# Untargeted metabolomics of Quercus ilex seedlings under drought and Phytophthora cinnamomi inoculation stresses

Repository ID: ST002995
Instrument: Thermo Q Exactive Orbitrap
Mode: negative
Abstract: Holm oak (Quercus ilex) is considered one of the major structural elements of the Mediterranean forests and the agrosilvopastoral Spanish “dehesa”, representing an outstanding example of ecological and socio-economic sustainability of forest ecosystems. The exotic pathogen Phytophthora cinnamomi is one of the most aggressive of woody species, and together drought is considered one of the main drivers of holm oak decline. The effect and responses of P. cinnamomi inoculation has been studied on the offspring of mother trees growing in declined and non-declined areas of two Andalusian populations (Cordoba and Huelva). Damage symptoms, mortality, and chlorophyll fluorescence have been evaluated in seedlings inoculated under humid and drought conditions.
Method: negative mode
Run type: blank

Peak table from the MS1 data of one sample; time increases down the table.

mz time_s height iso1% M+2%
560.8859 750 2.9e5 - -
96.9662 750 1.9e5 - -
460.8933 750 1.8e5 - -
474.8671 750 1.6e5 - -
112.9820 751 2.4e6 - -
645.8540 751 1.6e5 - -
493.1877 751 1.6e5 - -
113.5554 751 8.7e5 - -
392.9054 751 2.1e5 - -
136.8628 751 1.6e5 - -
572.4312 751 1.5e5 - -
78.9589 751 3.1e6 - -
112.4197 751 8.5e5 - -
990.8043 751 1.8e5 - -
540.8543 751 1.7e5 - -
71.0138 752 1.7e5 - -
100.9370 752 1.6e5 - -
248.9737 752 2.4e5 - -
1012.7353 752 2.1e5 - -
656.8358 752 6.2e5 - -
599.8631 753 2.6e5 - -
259.0433 753 3.5e5 - -
408.8505 753 2.0e5 - -
780.7952 753 1.8e5 - -
91.0036 753 2.5e6 - -
606.8478 754 2.0e5 - -
916.8010 754 1.8e5 - -
113.5553 754 9.2e5 - -
112.4198 754 9.0e5 - -
738.8450 754 1.8e5 - -
96.9725 754 2.1e5 - -
752.8498 754 1.7e5 - -
798.8170 754 1.6e5 - -
454.9271 755 3.4e5 - -
638.8339 755 1.6e5 - -
214.9106 755 3.1e5 - -
180.0594 755 1.7e5 - -
112.4189 756 1.1e6 - -
113.5563 756 1.1e6 - -
382.9110 756 2.6e5 - -
96.9662 756 1.7e5 - -
191.9462 756 1.7e5 - -
473.2824 756 1.9e5 - -
141.0191 756 1.8e5 - -
100.9258 756 1.6e5 - -
678.8150 757 1.1e6 - -
662.8524 757 4.4e5 - -
613.8363 757 4.1e5 - -
584.8845 757 2.2e5 - -
834.8099 757 2.0e5 - -
460.8931 757 1.7e5 - -
888.7444 757 1.6e5 - -
469.2838 757 2.0e5 - -
96.9727 757 2.4e5 - -
234.9484 757 2.0e5 - -
578.8471 757 1.8e5 - -
752.8196 758 6.7e5 - -
820.8062 758 5.5e5 - -
735.8376 758 3.3e5 - -
469.8794 758 1.8e5 - -
168.9893 758 1.7e5 - -
133.0141 758 1.6e5 - -
165.9602 758 2.9e5 - -
333.9379 758 2.2e5 - -
804.7910 759 2.0e5 - -
729.8206 759 1.8e5 - -
112.9813 759 2.5e6 - -
664.8411 759 3.7e5 - -
167.0349 759 1.8e5 - -
704.8513 759 1.7e5 - -
928.8343 760 1.7e5 - -
101.9336 760 2.4e6 - -
882.7770 760 5.7e5 - -
353.2152 760 1.9e5 - -
477.8621 760 1.8e5 - -
1012.7346 760 1.8e5 - -
656.7832 761 1.9e5 - -
99.0063 761 1.3e6 - -
113.5565 761 1.1e6 - -
96.9726 761 2.6e5 - -
769.8311 761 2.5e5 - -
638.8340 761 2.0e5 - -
540.8538 761 2.0e5 - -
325.1658 761 1.8e5 - -
474.8674 761 2.0e5 - -
633.8564 762 3.1e5 - -
538.8597 762 2.7e5 - -
516.8971 762 2.5e5 - -
382.9251 762 1.9e5 - -
287.0383 762 1.7e5 - -
600.8294 762 7.7e5 - -
579.8428 762 3.9e5 - -
630.8479 762 2.2e5 - -
672.8587 762 1.9e5 - -
504.8437 762 1.7e5 - -
837.8183 762 2.0e5 - -
783.8346 762 1.7e5 - -
493.1877 762 1.6e5 - -
104.9289 762 1.6e5 - -
91.0036 763 2.0e6 - -
112.4193 763 1.0e6 - -
113.5551 763 6.8e5 - -
136.9829 763 2.7e5 - -
101.9336 764 2.3e6 - -
766.8224 764 2.2e5 - -
248.9467 764 2.4e5 - -
314.9378 764 2.3e5 - -
526.8758 764 2.3e6 9 -
594.8641 764 1.2e6 - -
112.4184 764 1.1e6 - -
668.8166 764 5.9e5 - -
536.8837 764 2.9e5 - -
571.8590 764 2.3e5 - -
405.8833 764 2.1e5 - -
763.8151 764 1.6e5 - -
684.8322 765 8.2e5 - -
510.8596 765 4.9e5 - -
459.8921 765 3.0e5 - -
466.8717 765 2.1e5 - -
783.8047 765 2.0e5 - -
448.8597 765 1.8e5 - -
332.6753 765 1.6e5 - -
159.9791 765 1.3e6 - -
681.8238 765 2.7e5 - -
380.8721 765 2.0e5 - -
113.5548 766 5.6e5 - -
112.9996 766 1.8e5 - -
431.1922 766 1.6e5 - -
736.8041 766 3.6e5 - -
248.9736 766 2.3e5 - -
584.8134 766 1.7e5 - -
265.9505 766 1.6e5 - -
113.5560 767 1.2e6 - -
266.9043 767 2.3e5 - -
888.7446 767 1.9e5 - -
205.0335 767 1.9e5 - -
186.9387 767 8.5e5 - -
228.9633 767 6.4e5 - -
746.8028 767 1.0e6 - -
814.7902 767 8.1e5 - -
532.8416 767 8.0e5 - -
653.8759 767 2.1e5 - -
133.0140 767 1.9e5 - -
238.9101 767 1.7e5 - -
116.0254 767 1.7e5 - -
641.8135 767 1.7e5 - -
192.9286 768 9.4e5 - -
464.8539 768 8.0e5 - -
166.9611 768 2.9e5 - -
256.9305 768 2.1e5 - -
578.8470 768 1.7e5 - -
113.5574 768 5.9e5 - -
357.9221 768 1.7e5 - -
738.8454 768 1.6e5 - -
368.9189 768 3.8e5 - -
529.4621 768 3.2e5 - -
537.8661 768 2.8e5 - -
718.8003 768 1.8e5 - -
132.9482 768 1.6e5 - -
374.8849 769 1.2e6 - -
112.4198 769 9.8e5 - -
300.9192 769 4.8e5 - -
706.8209 769 1.6e5 - -
576.8348 769 3.4e5 - -
732.8287 769 2.9e5 - -
312.8848 769 2.9e5 - -
139.0036 769 1.9e5 - -
476.8379 769 1.7e5 - -
317.8999 769 1.6e5 - -
146.9611 769 1.6e5 - -
112.4186 769 1.0e6 - -
233.9476 769 3.0e5 - -
324.9177 769 2.5e5 - -
71.0138 769 1.8e5 - -
420.8904 770 3.0e5 - -
579.8186 770 1.8e5 - -
214.9339 770 5.5e5 - -
323.9170 770 3.9e5 - -
800.8162 770 2.3e5 - -
288.8871 770 2.2e5 - -
144.9991 770 9.5e5 - -
944.7477 770 3.3e5 - -
113.0257 770 2.3e5 - -
789.8507 770 2.3e5 - -
798.8144 770 1.8e5 - -
584.8842 770 1.7e5 - -
752.8494 770 1.6e5 - -
300.9316 771 2.5e6 - -
248.9467 771 2.1e5 - -
96.9663 771 2.1e5 - -
193.0351 771 1.9e5 - -
167.0349 771 1.6e5 - -
610.8270 771 8.7e5 - -
548.8573 771 7.2e5 - -
545.8492 771 4.3e5 - -
96.9727 771 2.6e5 - -
596.8536 771 1.8e5 - -
670.8589 771 1.7e5 - -
684.7815 772 2.4e5 - -
205.0335 772 1.8e5 - -
